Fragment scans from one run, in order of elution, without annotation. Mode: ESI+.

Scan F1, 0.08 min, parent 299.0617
Peak m/z;INTENSITY
91.0579;1755
224.2096;2510
224.2114;4014
267.0165;1732
268.9785;2830
268.9961;4080
269.9778;3877
285.0273;10000
286.0093;2649
299.0618;1885

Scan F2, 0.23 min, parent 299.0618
Peak m/z;INTENSITY
73.0474;2225
91.0579;4041
220.9988;4448
221.0005;7393
225.0428;2837
268.9784;1816
268.9959;4995
269.9780;3008
285.0273;10000
285.0294;1779

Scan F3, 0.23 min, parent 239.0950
Peak m/z;INTENSITY
73.0474;7142
89.9169;5122
91.0579;4835
121.1511;5084
152.8774;5130
189.0143;4770
192.8773;5011
200.2576;5475
227.0222;6508
229.0017;10000

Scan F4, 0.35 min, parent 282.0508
Peak m/z;INTENSITY
73.0474;5049
91.0579;3226
167.8094;2491
201.9829;2620
224.2209;3757
224.2222;7878
224.2243;6277
258.8940;2477
266.9991;2803
267.9987;10000

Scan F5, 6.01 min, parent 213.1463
Peak m/z;INTENSITY
55.9351;317
88.0762;716
93.0698;270
128.9509;436
146.9613;294
183.9122;369
190.0008;415
201.9227;354
202.2209;285
213.1461;10000

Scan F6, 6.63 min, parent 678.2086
Peak m/z;INTENSITY
218.0509;3618
218.0527;10000
268.9636;789
303.3271;2065
303.3296;1357
370.0349;1245
395.3825;789
420.6946;786
511.7457;784
621.5301;1042

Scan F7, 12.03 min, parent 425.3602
Peak m/z;INTENSITY
62.9824;270
64.9781;219
74.0971;283
101.0711;280
303.3263;438
303.3290;1246
364.4162;221
384.8670;278
404.9181;240
425.3602;10000

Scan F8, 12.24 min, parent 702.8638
Peak m/z;INTENSITY
90.9772;7461
158.9642;6367
226.9516;10000
294.9390;162
303.3268;120
303.3296;120
362.9264;510

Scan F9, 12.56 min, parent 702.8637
Peak m/z;INTENSITY
90.9771;7285
158.9642;6050
226.9515;10000
294.9390;223
303.3288;180
362.9262;531

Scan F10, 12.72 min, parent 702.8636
Peak m/z;INTENSITY
90.9771;6846
158.9641;6133
226.9515;10000
294.9389;231
362.9261;519

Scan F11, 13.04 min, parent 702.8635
Peak m/z;INTENSITY
90.9771;7368
158.9641;6392
226.9514;10000
294.9388;262
303.3277;106
362.9261;516

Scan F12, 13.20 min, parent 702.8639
Peak m/z;INTENSITY
90.9771;6748
158.9641;6162
226.9515;10000
294.9389;217
362.9262;477

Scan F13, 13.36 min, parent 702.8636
Peak m/z;INTENSITY
90.9771;6689
158.9641;6016
226.9515;10000
294.9389;197
362.9262;514

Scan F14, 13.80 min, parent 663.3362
Peak m/z;INTENSITY
90.9772;237
142.9386;184
165.8328;95
226.9515;87
239.0865;207
303.3269;250
303.3296;244
495.2658;87
543.3868;2056
663.3360;10000

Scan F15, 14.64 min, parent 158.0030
Peak m/z;INTENSITY
63.0028;283
72.0814;360
74.0607;203
78.9976;1532
97.0080;3210
106.9923;4050
113.0600;348
116.0709;283
125.0027;10000
148.0186;315

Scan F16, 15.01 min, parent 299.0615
Peak m/z;INTENSITY
73.0474;2896
223.2823;2010
223.2836;5356
223.2852;6621
268.9784;2961
268.9941;1981
268.9960;4504
269.9781;4514
285.0273;10000
299.0618;2615

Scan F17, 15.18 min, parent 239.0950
Peak m/z;INTENSITY
73.0475;6582
91.0579;10000
95.0860;5879
140.1677;3967
149.0823;6465
155.0927;5747
161.0962;4280
179.0929;7505
199.0915;3853
224.2725;4155

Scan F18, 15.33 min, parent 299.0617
Peak m/z;INTENSITY
222.0557;4163
222.0571;10000
222.0593;5308
225.0429;3162
268.9785;4504
269.9780;3843
269.9815;2194
270.0142;2313
283.0095;2484
285.0272;7378

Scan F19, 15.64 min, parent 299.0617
Peak m/z;INTENSITY
169.8519;1182
222.0555;4351
222.0572;4490
267.0147;1443
268.9786;1354
268.9960;3091
269.9778;2092
285.0272;10000
286.0094;1174
299.0617;2256

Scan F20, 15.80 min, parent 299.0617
Peak m/z;INTENSITY
91.0579;2551
222.0514;2532
222.0526;6538
222.0544;7832
268.9960;3044
269.9780;4802
285.0098;3086
285.0252;2219
285.0273;10000
299.0617;2440

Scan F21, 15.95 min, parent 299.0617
Peak m/z;INTENSITY
222.0488;2365
222.0501;6455
222.0519;4048
268.9784;2341
268.9960;3657
269.9778;4402
285.0098;2913
285.0273;10000
286.0092;2593
299.0618;2174

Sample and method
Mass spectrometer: Q Exactive HF
Preparation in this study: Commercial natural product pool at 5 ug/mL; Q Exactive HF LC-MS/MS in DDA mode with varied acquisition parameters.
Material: commercial natural products pool
Dose: 5 ug/mL
Method: DDA, MS2 resolution 240K
Project: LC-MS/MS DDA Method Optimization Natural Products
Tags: Natural compounds, Parameters, DDA
Accession: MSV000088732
